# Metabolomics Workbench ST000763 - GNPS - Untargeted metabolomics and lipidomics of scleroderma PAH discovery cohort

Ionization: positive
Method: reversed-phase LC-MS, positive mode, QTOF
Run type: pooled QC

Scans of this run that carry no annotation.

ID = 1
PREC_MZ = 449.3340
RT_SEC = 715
59.063 51, 88.113 4, 344.979 4, 350.349 6, 449.339 100
//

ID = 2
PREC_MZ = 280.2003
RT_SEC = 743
98.976 100, 99.980 24, 113.061 7, 149.022 40, 150.026 37, 154.064 6, 158.996 36, 159.033 42,
159.910 7, 160.001 42, 160.036 33, 160.987 7, 196.108 9, 201.046 24, 202.050 50, 206.085 5,
210.126 5, 219.091 5, 219.971 4, 220.027 13, 220.055 19, 220.095 14, 221.038 7, 221.135 7,
238.158 15, 252.172 7, 263.149 5, 280.201 42
//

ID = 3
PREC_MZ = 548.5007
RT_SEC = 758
74.098 3, 88.114 5, 107.050 21, 149.060 42, 163.112 7, 167.071 24, 205.122 3, 219.177 3,
419.354 89, 475.415 100, 489.254 5, 531.280 4, 531.480 17, 548.502 84
//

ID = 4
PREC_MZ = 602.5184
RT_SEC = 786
88.077 30, 88.113 100, 525.220 5
//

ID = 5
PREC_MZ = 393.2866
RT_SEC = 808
57.076 3, 84.082 4, 100.113 7, 149.024 100, 150.028 91, 151.028 66, 167.035 7, 168.039 12,
169.037 7, 255.907 17, 271.938 20, 272.943 23, 272.970 4, 286.895 8, 286.980 14, 287.897 20,
288.975 8, 297.918 58, 315.014 22, 315.929 41, 332.950 52, 332.982 4, 333.022 50, 349.009 13,
351.207 4, 375.958 4
//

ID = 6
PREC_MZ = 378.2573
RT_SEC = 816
100.113 14, 196.907 6, 201.043 16, 204.988 18, 213.931 7, 213.966 19, 235.066 7, 256.968 45,
257.004 13, 257.924 24, 257.950 8, 257.968 61, 258.962 20, 259.979 14, 275.939 7, 277.122 7,
279.093 100, 289.965 10, 292.960 8, 298.994 8, 300.921 17, 317.904 16, 317.919 6, 317.978 21,
318.028 16, 333.984 8, 342.142 6, 360.972 6
//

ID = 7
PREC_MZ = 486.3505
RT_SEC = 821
88.113 100, 100.111 12, 269.109 33, 354.100 23
//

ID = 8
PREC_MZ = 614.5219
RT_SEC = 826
100.113 22, 133.088 1, 177.112 1, 252.986 3, 266.998 8, 281.015 17, 295.033 5, 309.045 5,
309.078 1, 311.060 1, 521.260 1, 549.323 3, 551.307 1, 563.339 20, 579.377 18, 597.393 11,
597.443 1, 614.516 100
//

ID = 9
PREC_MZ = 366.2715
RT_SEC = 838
88.114 36, 201.048 13, 223.108 3, 263.019 2, 279.094 100, 331.955 3
//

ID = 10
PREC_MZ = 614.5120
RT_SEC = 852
83.088 1, 100.113 22, 133.089 1, 252.981 3, 267.002 4, 281.017 12, 282.997 1, 295.028 4,
309.046 5, 309.086 1, 489.056 1, 521.264 2, 549.319 2, 549.345 1, 563.345 13, 579.375 17,
579.547 1, 597.387 6, 597.438 1, 597.463 1, 614.516 100
//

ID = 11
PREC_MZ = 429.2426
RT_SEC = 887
80.949 3, 88.112 33, 100.114 20, 101.110 10, 101.117 8, 102.131 17, 103.134 17, 128.951 17,
262.945 5, 324.923 36, 324.955 42, 324.998 42, 325.016 42, 368.937 64, 385.015 82, 429.240 100
//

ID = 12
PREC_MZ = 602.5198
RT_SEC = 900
88.077 26, 88.113 100, 525.222 16, 537.255 15
//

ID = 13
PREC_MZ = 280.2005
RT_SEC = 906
98.976 100, 99.980 28, 100.978 5, 126.088 4, 149.023 42, 150.027 40, 158.012 9, 158.997 36,
159.033 47, 159.909 8, 160.000 44, 160.037 34, 160.986 8, 174.057 5, 196.110 8, 201.048 26,
202.051 57, 219.055 5, 219.090 4, 219.966 10, 220.024 10, 220.058 21, 220.094 13, 238.112 7,
238.153 12, 238.168 6, 252.172 5, 280.202 50
//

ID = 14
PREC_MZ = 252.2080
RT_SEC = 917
62.983 3, 84.081 2, 101.062 2, 102.129 6, 108.056 3, 109.039 10, 126.066 40, 133.966 2,
133.980 2, 149.021 4, 150.029 8, 151.053 6, 151.087 12, 168.078 8, 168.112 47, 169.096 3,
169.969 4, 179.104 4, 191.927 6, 193.010 3, 196.058 2, 210.092 6, 210.124 11, 210.160 38,
210.996 3, 235.116 2, 235.168 62, 252.206 100
//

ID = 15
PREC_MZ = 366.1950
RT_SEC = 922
88.114 35, 104.994 3, 107.965 2, 201.047 20, 262.009 5, 263.018 11, 279.095 100, 296.916 8,
331.244 3, 348.979 6, 366.199 39
//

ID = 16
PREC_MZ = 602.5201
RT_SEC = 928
88.077 26, 88.114 100, 100.116 2, 525.224 14, 555.262 9
//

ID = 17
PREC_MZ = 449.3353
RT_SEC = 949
59.063 45, 105.028 1, 350.349 4, 388.975 2, 389.000 2, 389.015 2, 449.340 100
//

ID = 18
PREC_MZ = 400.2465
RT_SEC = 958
74.098 15, 88.077 8, 88.114 100, 100.113 5, 128.953 6, 220.919 7, 227.022 7, 256.963 6,
257.967 5, 279.933 11, 279.942 4, 338.969 5, 339.890 5, 339.956 9, 339.971 27, 383.284 6,
400.246 77
//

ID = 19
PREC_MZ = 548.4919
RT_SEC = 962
88.114 8, 107.050 21, 149.060 41, 163.117 3, 167.070 16, 219.172 3, 419.353 91, 475.415 100,
489.259 16, 531.475 6
//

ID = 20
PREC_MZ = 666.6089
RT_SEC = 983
147.119 2, 369.353 100, 631.543 8
//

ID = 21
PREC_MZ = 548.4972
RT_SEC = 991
85.105 3, 87.048 3, 88.113 7, 107.049 24, 121.066 3, 149.061 39, 163.109 10, 167.073 27,
205.124 5, 219.167 5, 219.181 3, 317.108 5, 401.342 3, 413.267 7, 418.025 4, 419.353 87,
461.285 6, 465.281 8, 471.226 4, 473.941 3, 475.417 100, 489.253 11, 531.322 9, 531.341 4,
531.401 6, 531.479 17, 546.595 2, 548.505 81
//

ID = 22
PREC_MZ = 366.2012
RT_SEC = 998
88.113 34, 201.050 11, 223.110 5, 261.993 3, 263.019 6, 279.095 100, 296.916 11, 314.925 4,
331.958 4, 366.205 29
//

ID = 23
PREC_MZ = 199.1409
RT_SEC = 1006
54.987 3, 57.938 11, 85.942 3, 97.992 2, 98.962 25, 98.976 58, 113.983 4, 116.948 21,
126.969 4, 127.954 8, 130.966 3, 138.967 5, 157.097 10, 157.953 6, 157.975 100, 158.012 39,
180.979 4, 199.144 41
//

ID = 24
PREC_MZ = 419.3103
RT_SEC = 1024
59.065 4, 88.114 27, 89.116 9, 127.150 10, 128.954 7, 149.023 66, 186.994 2, 257.000 23,
275.166 3, 287.016 8, 314.957 38, 314.979 8, 331.006 6, 336.156 6, 336.190 11, 337.130 11,
340.947 56, 358.946 23, 358.964 29, 359.175 6, 375.027 3, 375.141 12, 419.315 100
//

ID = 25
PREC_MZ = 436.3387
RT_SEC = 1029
88.113 2, 149.024 32, 167.033 2, 169.906 9, 213.932 13, 263.056 29, 271.977 82, 315.936 13,
332.033 10, 348.037 35, 391.285 63, 392.012 4, 419.324 11, 436.344 100
//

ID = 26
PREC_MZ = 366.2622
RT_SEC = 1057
88.113 39, 201.047 13, 223.108 4, 263.020 4, 279.094 100, 296.917 2, 305.951 2, 331.954 3,
366.261 11
//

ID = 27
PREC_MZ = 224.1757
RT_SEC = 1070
77.041 21, 79.057 13, 88.112 6, 91.052 18, 93.069 22, 101.110 4, 107.964 2, 119.049 2,
122.070 8, 123.056 6, 139.002 2, 140.045 9, 141.099 11, 141.143 7, 150.020 7, 150.032 2,
164.125 2, 165.056 44, 182.127 35, 182.165 3, 224.176 100
//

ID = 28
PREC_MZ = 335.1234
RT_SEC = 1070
107.961 5, 128.952 9, 164.046 8, 164.920 87, 205.922 15, 228.956 5, 238.870 10, 249.892 47,
249.912 9, 335.123 100
//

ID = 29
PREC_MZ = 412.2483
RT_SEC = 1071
55.059 2, 83.085 12, 100.114 77, 164.926 3, 412.249 100
//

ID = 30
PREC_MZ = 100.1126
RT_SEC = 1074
53.041 3, 55.058 100, 83.088 72, 100.115 65
//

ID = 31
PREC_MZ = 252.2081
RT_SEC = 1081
59.062 2, 70.064 2, 101.057 12, 109.042 12, 113.952 8, 126.068 28, 149.024 19, 150.029 6,
151.089 20, 168.069 6, 168.115 30, 179.112 26, 210.119 10, 210.161 75, 235.130 11, 235.149 11,
235.169 76, 252.205 100
//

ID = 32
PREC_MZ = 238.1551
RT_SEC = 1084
56.974 5, 84.082 21, 88.114 6, 98.979 9, 113.034 7, 136.922 85, 137.035 4, 137.077 8,
137.904 5, 152.922 17, 152.941 6, 153.094 11, 154.065 8, 154.092 27, 159.036 14, 177.945 27,
177.955 6, 178.927 6, 179.087 15, 196.112 13, 196.148 37, 196.917 19, 196.929 6, 196.974 13,
196.999 6, 219.923 7, 221.153 27, 238.153 100
//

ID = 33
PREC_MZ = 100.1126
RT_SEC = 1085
53.042 3, 55.058 100, 83.088 74, 100.115 75
//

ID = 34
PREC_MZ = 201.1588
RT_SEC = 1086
54.996 4, 59.930 4, 87.938 8, 98.975 100, 99.980 44, 100.037 3, 100.959 31, 117.107 6,
118.944 23, 140.003 21, 141.002 23, 159.108 4, 159.152 15, 159.969 50, 160.002 15, 160.032 9,
201.158 44
//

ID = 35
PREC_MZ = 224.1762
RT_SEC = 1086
82.032 18, 108.077 7, 121.062 22, 122.075 30, 123.054 37, 141.142 32, 149.032 33, 164.118 100,
178.049 9, 182.134 27, 224.172 20
//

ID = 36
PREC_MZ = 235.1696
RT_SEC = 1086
57.071 9, 98.974 6, 111.911 3, 114.916 6, 176.883 25, 179.107 12, 193.097 11, 235.168 100
//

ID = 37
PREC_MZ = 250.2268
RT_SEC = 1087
55.057 5, 100.113 16, 100.121 10, 124.088 50, 166.137 43, 208.145 20, 208.184 100
//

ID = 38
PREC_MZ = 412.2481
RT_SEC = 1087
83.088 12, 100.113 96, 325.295 16, 412.245 100
//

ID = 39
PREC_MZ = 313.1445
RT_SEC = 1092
91.056 99, 149.022 100, 186.894 9, 205.087 22, 228.902 11, 239.068 22, 271.941 29, 294.886 50,
313.148 89
//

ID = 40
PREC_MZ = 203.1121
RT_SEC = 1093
83.000 95, 98.097 6, 101.008 51, 125.031 2, 128.952 7, 143.023 19, 143.056 100
//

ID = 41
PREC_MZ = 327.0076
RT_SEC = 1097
77.039 5, 80.973 8, 88.114 6, 98.985 76, 100.111 18, 151.058 2, 152.062 7, 153.070 12,
174.990 55, 175.011 3, 192.880 3, 194.923 4, 215.032 23, 228.096 12, 233.033 11, 238.922 6,
251.000 38, 251.043 5, 251.057 5, 254.889 5, 266.877 2, 266.987 3, 308.844 5, 327.007 100
//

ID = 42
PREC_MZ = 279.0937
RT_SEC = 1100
54.989 4, 98.977 100, 136.925 3, 149.023 7, 158.996 78, 159.033 59, 177.954 3, 183.034 2,
196.916 3, 201.045 23, 218.927 3, 219.020 15, 219.054 25, 219.092 14, 279.093 64
//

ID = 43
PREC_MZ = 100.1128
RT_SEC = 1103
53.042 4, 55.058 100, 83.088 75, 100.115 75
//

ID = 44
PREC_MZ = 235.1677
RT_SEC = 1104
57.074 5, 98.974 6, 135.088 1, 179.108 10, 216.959 14, 218.115 13, 235.164 100
//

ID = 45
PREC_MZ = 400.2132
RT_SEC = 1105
88.076 33, 100.111 6, 236.938 5, 256.967 35, 257.975 21, 338.971 33, 339.980 100
//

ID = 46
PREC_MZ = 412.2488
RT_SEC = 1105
83.089 29, 100.112 100, 274.950 7, 351.901 6, 412.248 85
//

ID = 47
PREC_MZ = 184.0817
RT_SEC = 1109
82.999 58, 84.083 12, 101.010 19, 101.022 19, 124.026 100, 143.055 46, 184.082 61
//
